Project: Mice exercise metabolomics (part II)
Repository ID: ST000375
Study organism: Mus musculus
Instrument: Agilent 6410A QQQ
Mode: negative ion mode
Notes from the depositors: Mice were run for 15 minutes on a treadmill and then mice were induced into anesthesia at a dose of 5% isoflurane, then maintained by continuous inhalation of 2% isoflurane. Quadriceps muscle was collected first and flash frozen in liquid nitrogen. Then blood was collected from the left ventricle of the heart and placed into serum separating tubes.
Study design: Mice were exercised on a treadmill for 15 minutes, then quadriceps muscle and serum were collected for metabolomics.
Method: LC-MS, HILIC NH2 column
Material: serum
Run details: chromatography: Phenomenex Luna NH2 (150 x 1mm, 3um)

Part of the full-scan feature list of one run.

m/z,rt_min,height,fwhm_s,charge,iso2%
286.913,19.08,9.2e3,12,-,-
232.927,19.10,1.5e4,12,-,-
208.937,19.10,1.1e4,13,-,-
154.950,19.10,5.2e3,24,-,-
210.937,19.10,4.9e3,7,-,-
210.933,19.11,5.0e3,13,-,-
288.913,19.11,4.3e3,12,-,-
336.901,19.11,3.3e3,19,1,-
172.960,19.16,1.0e4,35,-,-
234.918,19.21,3.8e3,19,-,-
322.932,19.23,1.7e4,7,-,-
400.909,19.23,5.3e3,8,-,-
245.959,19.26,3.2e3,5,-,-
148.967,19.28,1.9e4,10,-,-
156.939,19.28,7.8e3,11,-,-
166.976,19.30,1.5e5,9,-,-
334.960,19.30,9.8e4,8,1,-
78.962,19.30,5.1e4,9,-,-
394.926,19.30,2.2e4,8,1,9
376.915,19.30,1.8e4,7,1,11
436.882,19.31,5.6e3,7,1,14
244.954,19.33,2.1e4,13,-,-
400.908,19.38,5.7e3,11,1,18
322.934,19.40,1.4e4,16,-,-
232.930,19.40,7.7e3,16,-,-
323.933,19.40,3.4e3,17,-,-
191.025,19.41,3.6e4,16,1,-
154.952,19.41,4.6e3,11,-,-
173.008,19.45,4.7e3,6,-,-
294.997,19.46,6.1e3,16,-,-
226.943,19.46,5.6e3,9,-,-
372.973,19.48,7.3e3,15,-,-
158.927,19.50,4.9e3,9,-,-
426.025,19.51,6.3e5,9,1,3
853.052,19.51,4.5e4,6,1,8
448.006,19.51,2.9e4,10,1,3
504.002,19.51,2.6e4,8,1,-
875.033,19.51,9.4e3,8,1,-
483.982,19.51,6.7e3,11,1,77
408.014,19.51,4.9e3,10,1,-
463.979,19.51,3.2e3,10,1,-
529.997,19.51,2.9e3,10,1,-
346.059,19.53,6.9e3,10,1,-
581.979,19.53,6.8e3,9,1,16
158.930,19.53,4.6e3,11,-,-
255.236,19.53,3.3e3,59,-,-
258.923,19.63,4.0e3,6,-,-
173.008,19.63,3.9e3,31,-,-
175.048,19.68,6.6e3,33,-,-
232.928,19.71,1.8e4,24,-,-
154.951,19.71,5.6e3,23,-,-
336.901,19.71,4.2e3,42,-,-
286.914,19.75,1.1e4,12,-,-
210.936,19.75,6.2e3,18,-,-
175.045,19.76,7.0e3,50,-,-
288.914,19.78,5.6e3,21,-,-
258.925,19.78,4.6e3,45,-,-
184.990,19.78,3.1e3,9,-,-
234.927,19.78,2.9e3,9,-,-
208.938,19.80,1.4e4,25,-,-
210.934,19.85,5.6e3,14,-,-
233.927,19.85,3.0e3,28,-,-
286.915,19.86,1.2e4,18,-,-
234.923,19.88,2.9e3,40,-,-
172.960,19.91,1.1e4,50,-,-
184.988,20.00,4.8e3,26,-,-
322.932,20.00,4.7e3,22,1,14
166.977,20.00,4.1e3,23,-,-
345.010,20.01,1.1e4,9,-,-
244.955,20.01,3.7e3,12,-,-
338.991,20.03,2.0e5,9,1,3
360.972,20.03,1.7e4,9,1,-
398.957,20.03,1.2e4,7,1,-
458.924,20.03,5.5e3,7,1,-
850.129,20.11,8.1e3,12,1,13
154.950,20.11,6.1e3,37,-,-
258.923,20.13,4.6e3,18,-,-
286.913,20.15,9.7e3,10,-,-
288.912,20.15,4.9e3,10,-,-
597.973,20.25,3.2e3,6,1,-
464.000,20.26,1.6e4,11,1,4
519.996,20.26,9.2e3,11,1,-
499.976,20.26,4.1e3,12,1,66
652.048,20.26,3.1e3,10,1,-
362.052,20.28,4.7e3,11,-,-
907.023,20.28,2.9e3,10,1,-
442.019,20.30,3.4e5,10,1,3
885.041,20.31,1.8e4,9,1,8
832.077,20.33,1.5e4,8,1,16
846.074,20.33,5.3e3,8,1,25
728.152,20.33,4.3e3,8,1,14
673.064,20.33,3.8e3,7,1,14
808.121,20.35,1.0e6,7,1,11
403.557,20.35,2.3e5,7,2,-
830.101,20.35,4.7e4,8,1,-
850.077,20.35,1.2e4,8,1,41
134.049,20.35,1.0e4,7,1,-
472.529,20.35,4.9e3,9,2,-
434.041,20.35,4.0e3,8,2,-
158.928,20.35,3.8e3,9,-,-
332.019,20.35,3.2e3,5,2,-
344.038,20.35,3.0e3,7,2,-
399.099,20.35,2.9e3,7,-,-
665.043,20.36,1.7e4,5,1,6
978.978,20.36,6.1e3,8,-,-
928.051,20.36,4.8e3,8,-,-
414.549,20.36,4.7e3,9,2,-
910.042,20.36,3.4e3,8,-,-
408.020,20.36,2.9e3,8,-,-
191.022,20.50,8.0e3,44,-,-
636.017,20.55,5.2e3,8,-,-
382.552,20.56,5.0e3,13,2,-
766.109,20.58,1.2e4,14,1,12
638.033,20.61,4.7e3,88,-,-
247.044,20.65,3.0e3,40,-,-
207.072,20.66,3.9e3,19,-,-
255.235,20.71,2.9e3,88,1,-
414.544,20.76,5.6e3,9,2,-
207.075,20.76,4.0e3,20,-,-
426.026,20.83,8.1e3,10,-,-
234.925,20.83,3.1e3,28,-,-
184.989,20.86,1.6e4,9,-,-
312.912,20.88,3.3e3,27,-,-
175.049,20.93,7.5e3,16,-,-
154.950,20.96,7.0e3,40,-,-
232.927,20.98,1.8e4,40,-,-
233.926,20.98,2.9e3,11,-,-
232.930,21.00,1.8e4,20,-,-
312.909,21.00,3.8e3,18,-,-
234.928,21.00,3.0e3,8,-,-
234.927,21.25,2.9e3,12,-,-
406.545,21.26,1.7e4,8,2,-
814.093,21.26,4.5e3,8,1,15
258.924,21.43,6.2e3,67,-,-
312.911,21.46,3.5e3,29,-,-
288.913,21.48,5.4e3,67,-,-
232.928,21.50,1.9e4,35,-,-
208.937,21.50,1.3e4,67,-,-
286.915,21.50,1.1e4,31,-,-
210.935,21.53,6.0e3,34,-,-
233.929,21.53,3.2e3,30,-,-
207.076,21.58,3.9e3,6,-,-
312.913,21.58,3.2e3,6,-,-
292.895,21.66,3.8e3,101,-,-
549.953,21.68,3.1e3,14,-,-
505.992,21.70,3.3e5,11,1,3
527.972,21.70,3.1e4,12,1,6
426.025,21.70,1.9e4,13,1,4
408.014,21.70,3.5e3,10,1,-
543.946,21.70,3.5e3,12,-,-
643.934,21.70,3.3e3,9,1,26
1012.983,21.70,3.3e3,8,1,-
547.947,21.71,7.0e3,11,1,-
565.956,21.71,6.9e3,10,1,-
661.944,21.71,5.2e3,9,1,16
158.928,21.71,4.2e3,13,-,-
474.845,21.81,3.0e3,27,-,-
136.939,21.81,3.0e3,41,-,-
175.046,21.95,7.9e3,131,-,-
208.938,22.06,1.4e4,33,-,-
233.927,22.11,3.3e3,35,-,-
258.925,22.13,7.2e3,46,-,-
207.072,22.16,4.9e3,38,-,-
255.239,22.16,3.0e3,7,-,-
288.914,22.20,5.0e3,26,-,-
154.951,22.21,9.4e3,84,1,8
312.911,22.23,4.2e3,36,-,-
234.925,22.23,3.0e3,46,-,-
172.961,22.30,1.6e4,111,-,-
286.915,22.30,1.2e4,33,-,-
336.901,22.31,6.4e3,111,-,-
288.916,22.36,5.1e3,11,-,-
330.926,22.38,2.9e3,10,-,-
233.927,22.41,3.3e3,40,-,-
207.076,22.50,4.4e3,12,-,-
544.967,22.51,3.6e3,14,1,-
521.987,22.55,2.3e5,12,1,3
442.020,22.55,1.6e4,13,1,4
581.950,22.55,6.1e3,11,1,11
292.897,22.55,3.2e3,16,-,-
543.966,22.56,2.4e4,14,-,-
559.940,22.56,3.1e3,13,-,-
292.893,22.60,3.5e3,18,-,-
354.960,22.60,3.1e3,27,-,-
312.911,22.65,4.1e3,19,-,-
396.868,22.66,4.2e3,115,-,-
210.934,22.75,4.8e3,13,-,-
234.926,22.95,3.3e3,83,-,-
208.938,22.98,1.2e4,54,-,-
288.913,23.08,5.6e3,70,-,-
210.935,23.13,5.6e3,58,-,-
330.922,23.13,3.2e3,60,-,-
172.963,23.18,1.8e4,9,-,-
136.940,23.26,3.3e3,52,-,-
154.951,23.31,1.1e4,68,-,-
288.911,23.33,5.3e3,21,-,-
232.928,23.35,1.9e4,46,-,-
154.949,23.35,9.4e3,9,-,-
233.925,23.38,3.2e3,9,-,-
258.926,23.40,7.8e3,10,-,-
247.046,23.41,2.9e3,26,1,-
233.929,23.46,3.5e3,29,-,-
208.938,23.50,1.2e4,27,-,-
175.046,23.51,8.8e3,68,-,-
330.919,23.55,3.1e3,9,-,-
232.927,23.56,2.0e4,18,-,-
312.911,23.56,5.1e3,68,-,-
136.939,23.56,3.2e3,24,-,-
207.070,23.58,4.6e3,8,-,-
154.948,23.60,1.0e4,8,-,-
286.915,23.70,1.1e4,75,-,-
172.961,23.71,1.9e4,85,-,-
233.926,23.73,3.7e3,18,-,-
207.072,23.76,5.1e3,12,-,-
207.075,23.80,5.3e3,5,-,-
336.901,23.81,7.9e3,86,-,-
330.921,23.81,3.3e3,20,-,-
172.963,23.83,1.9e4,5,-,-
208.940,23.83,1.1e4,5,-,-
175.049,23.83,8.4e3,5,-,-
312.914,23.83,5.1e3,10,-,-
233.930,23.85,3.3e3,5,-,-
288.916,23.86,5.0e3,10,-,-
286.917,23.88,1.1e4,11,-,-
258.926,23.93,8.3e3,11,-,-
292.898,23.93,3.0e3,11,-,-
234.929,23.95,2.9e3,11,-,-
233.927,23.98,3.4e3,43,-,-
154.950,24.01,1.1e4,33,-,-
765.100,24.01,3.4e3,14,2,-
292.893,24.01,3.4e3,53,-,-
234.925,24.03,3.1e3,24,-,-
207.072,24.06,5.1e3,28,-,-
172.960,24.21,1.9e4,28,-,-
247.044,24.25,2.9e3,24,-,-
208.937,24.26,1.2e4,53,-,-
199.003,24.30,2.9e3,83,-,-
232.927,24.31,2.0e4,28,-,-
336.901,24.31,7.9e3,65,-,-
330.922,24.31,3.8e3,65,1,-
232.928,24.48,2.0e4,31,-,-
199.007,24.51,2.9e3,11,-,-
175.046,24.60,9.5e3,53,-,-
210.934,24.60,5.8e3,53,-,-
247.044,24.60,3.1e3,20,-,-
207.073,24.61,5.1e3,25,-,-
396.868,24.61,4.1e3,122,-,-
234.926,24.61,3.5e3,12,-,-
354.962,24.68,3.1e3,23,1,-
396.865,24.75,4.3e3,10,-,-
601.951,24.76,6.4e3,14,1,-
980.016,24.83,7.5e4,40,1,5
955.972,24.83,3.1e4,11,1,33
966.000,24.83,9.3e3,262,1,-
312.910,24.83,4.8e3,58,-,-
119.036,24.83,3.0e3,22,-,-
978.976,24.85,7.6e3,4,-,-
805.987,24.85,6.2e3,40,1,-
207.070,24.85,5.4e3,7,-,-
996.011,24.85,4.7e3,88,1,-
154.950,25.00,1.2e4,29,-,-
210.935,25.08,5.7e3,29,-,-
286.915,25.10,1.2e4,29,-,-
233.927,25.16,3.4e3,29,-,-
258.925,25.18,9.4e3,28,-,-
292.895,25.18,3.2e3,29,-,-
247.044,25.28,3.0e3,24,1,-
208.938,25.30,1.3e4,29,-,-
336.901,25.30,8.6e3,29,-,-
136.940,25.31,3.5e3,29,-,-
288.913,25.36,5.5e3,68,-,-
232.928,25.38,2.0e4,28,-,-
175.046,25.38,1.0e4,29,-,-
207.073,25.40,5.2e3,28,-,-
172.961,25.41,2.1e4,29,-,-
312.911,25.43,5.2e3,29,-,-
210.936,25.48,6.1e3,60,-,-
172.964,25.51,2.1e4,7,-,-
258.928,25.51,8.7e3,5,-,-
232.931,25.53,2.1e4,5,-,-
292.893,25.61,3.2e3,8,-,-
233.929,25.68,4.0e3,25,-,-
336.902,25.80,8.3e3,45,-,-
396.868,25.80,4.1e3,104,-,-
233.925,25.90,3.5e3,6,-,-
292.895,25.98,3.2e3,26,-,-
207.073,26.03,5.8e3,54,-,-
208.938,26.05,1.3e4,38,-,-
966.000,26.13,7.5e3,167,-,-
288.915,26.13,5.1e3,5,-,-
232.928,26.18,2.1e4,69,-,-
136.940,26.18,3.6e3,60,-,-
292.897,26.20,3.3e3,8,-,-
233.928,26.25,3.7e3,41,-,-
154.951,26.35,1.1e4,54,-,-
336.905,26.35,7.5e3,41,-,-
247.045,26.35,3.8e3,57,-,-
288.913,26.38,5.4e3,23,-,-
175.047,26.40,1.1e4,64,-,-
312.912,26.46,4.9e3,28,1,-
292.898,26.55,3.0e3,70,-,-
258.928,26.60,8.8e3,27,-,-
172.961,26.61,2.2e4,64,-,-
312.915,26.66,4.4e3,87,-,-
199.008,26.66,2.9e3,12,-,-
154.954,26.68,1.4e4,34,1,8
172.966,26.73,2.5e4,24,-,-
136.944,26.78,4.2e3,21,-,-
173.966,26.80,3.1e3,20,-,-
286.916,26.83,1.3e4,84,1,-
234.926,26.83,3.4e3,116,-,-
487.288,26.90,3.2e3,45,-,-
232.934,26.91,2.2e4,17,-,-
235.191,26.91,2.9e3,22,-,-
288.916,26.95,7.1e3,25,-,-
175.056,27.03,1.4e4,10,-,-
265.160,27.03,8.0e3,10,-,-
207.083,27.08,8.8e3,8,-,-
247.055,27.08,5.4e3,9,-,-
232.934,27.11,2.2e4,8,-,-
233.932,27.18,4.1e3,64,-,-
234.928,27.18,3.6e3,39,-,-
208.939,27.20,1.8e4,57,-,-
207.078,27.23,8.3e3,9,-,-
154.952,27.25,8.2e3,57,-,-
247.049,27.26,6.8e3,48,-,-
210.937,27.31,8.2e3,59,-,-
286.917,27.35,1.3e4,72,-,-
286.917,27.36,1.4e4,14,-,-
336.903,27.38,3.5e3,127,-,-
175.049,27.43,1.5e4,33,-,-
232.930,27.46,2.2e4,57,-,-
247.047,27.48,5.9e3,15,-,-
288.914,27.50,6.3e3,66,-,-
258.926,27.50,4.5e3,83,-,-
249.043,27.51,3.5e3,21,-,-
255.238,27.53,4.4e3,20,-,-
194.911,27.53,3.5e3,33,-,-
207.074,27.61,9.5e3,57,-,-
175.049,27.85,1.5e4,6,-,-
249.041,27.85,2.9e3,16,-,-
233.927,27.88,3.0e3,25,-,-
175.046,28.08,1.6e4,9,-,-
247.044,28.08,6.2e3,25,1,-
208.941,28.13,1.4e4,23,-,-
210.939,28.23,6.9e3,22,-,-
249.043,28.25,3.2e3,18,-,-
248.978,28.26,3.6e3,22,-,-
172.964,28.30,1.0e4,23,-,-
154.953,28.30,5.2e3,23,-,-
175.049,28.36,1.7e4,23,-,-
255.240,28.40,4.9e3,23,1,-
233.930,28.40,3.1e3,23,-,-
175.046,28.43,1.6e4,22,-,-
210.935,28.46,6.0e3,22,-,-
232.927,28.53,1.5e4,14,-,-
208.938,28.58,1.3e4,48,-,-
258.931,28.60,3.6e3,7,-,-
175.050,28.61,1.7e4,17,-,-
232.934,28.61,1.5e4,9,-,-
154.954,28.61,4.5e3,17,-,-
172.962,28.63,9.4e3,34,-,-
249.039,28.63,2.9e3,22,1,-
288.916,28.66,4.6e3,21,1,-
194.917,28.66,2.9e3,7,-,-
286.921,28.68,9.2e3,9,-,-
194.910,28.70,3.1e3,54,-,-
247.048,28.75,7.2e3,16,-,-
258.926,28.78,3.7e3,31,-,-
210.938,28.80,5.3e3,10,-,-
154.950,28.81,4.4e3,30,-,-
265.152,28.81,3.2e3,51,1,-
255.238,28.83,5.3e3,25,-,-
232.929,28.90,1.4e4,18,-,-
248.976,28.90,4.8e3,28,-,-
312.912,28.93,2.9e3,40,-,-
207.072,28.98,1.0e4,30,-,-
175.047,29.00,1.7e4,16,1,-
249.041,29.00,3.1e3,21,-,-
247.045,29.03,7.5e3,46,-,-
175.045,29.11,1.8e4,15,-,-
232.927,29.16,1.4e4,15,1,-
210.935,29.18,5.8e3,30,-,-
255.235,29.18,5.2e3,15,-,-
172.960,29.20,8.2e3,15,-,-
247.043,29.21,7.1e3,15,-,-
249.038,29.21,3.2e3,13,-,-
980.016,29.25,6.0e4,260,1,6
265.150,29.25,3.0e3,15,-,-
955.972,29.26,3.6e4,66,1,33
978.978,29.26,8.0e3,9,-,-
996.011,29.26,5.1e3,91,1,-
119.035,29.26,4.0e3,98,-,-
966.999,29.26,3.7e3,92,-,-
175.051,29.33,1.7e4,13,-,-
265.155,29.33,3.0e3,14,-,-
207.077,29.35,1.1e4,13,-,-
255.241,29.36,5.0e3,10,-,-
288.917,29.36,3.7e3,13,-,-
208.943,29.46,1.2e4,13,-,-
